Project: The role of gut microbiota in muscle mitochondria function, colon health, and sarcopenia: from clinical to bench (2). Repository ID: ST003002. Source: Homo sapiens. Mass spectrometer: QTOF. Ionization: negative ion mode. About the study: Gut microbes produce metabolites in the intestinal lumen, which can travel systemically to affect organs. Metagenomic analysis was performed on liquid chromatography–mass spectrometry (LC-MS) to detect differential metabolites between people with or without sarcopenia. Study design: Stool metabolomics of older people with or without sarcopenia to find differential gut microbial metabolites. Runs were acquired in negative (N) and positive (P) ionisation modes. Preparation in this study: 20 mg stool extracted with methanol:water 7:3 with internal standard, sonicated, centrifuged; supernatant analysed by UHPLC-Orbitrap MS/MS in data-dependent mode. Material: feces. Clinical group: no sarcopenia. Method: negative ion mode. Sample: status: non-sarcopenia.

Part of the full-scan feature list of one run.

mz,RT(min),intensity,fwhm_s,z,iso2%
339.086,4.54,4.2e2,5,-,-
306.025,4.55,9.1e2,5,-,-
222.952,4.55,7.6e2,30,-,-
257.009,4.55,5.6e2,7,-,-
259.025,4.55,4.5e2,4,-,-
285.999,4.55,4.0e2,4,-,-
387.108,4.55,3.8e2,3,-,-
210.950,4.55,3.2e2,9,-,-
514.892,4.55,3.2e2,16,-,-
254.948,4.55,2.9e2,3,-,-
295.118,4.56,1.2e3,3,-,-
201.834,4.56,8.8e2,36,-,-
195.933,4.56,6.7e2,30,-,-
168.888,4.56,3.3e2,8,-,-
203.832,4.57,5.6e2,36,-,-
201.113,4.57,3.9e2,16,-,-
113.989,4.57,3.6e2,19,-,-
343.116,4.57,3.3e2,3,-,-
268.953,4.57,3.1e2,19,-,-
259.816,4.58,1.6e3,35,-,-
389.123,4.58,1.3e3,3,-,-
347.160,4.58,4.6e2,5,-,-
609.162,4.58,4.4e2,3,-,-
115.077,4.58,4.3e2,11,-,-
285.964,4.58,4.1e2,19,-,-
293.103,4.58,3.5e2,2,-,-
371.243,4.58,6.3e2,3,-,-
461.185,4.59,4.0e2,5,-,-
347.244,4.59,3.1e2,2,-,-
297.883,4.60,1.6e3,4,-,-
217.048,4.60,1.4e3,4,-,-
293.034,4.60,1.0e3,4,-,-
277.921,4.60,8.1e2,4,-,-
385.165,4.60,5.7e2,13,-,-
229.144,4.60,5.5e2,47,-,-
466.291,4.60,5.2e2,9,-,-
355.897,4.60,4.9e2,3,-,-
258.819,4.60,4.4e2,22,-,-
345.227,4.60,3.7e2,6,-,-
295.886,4.61,1.6e3,4,-,-
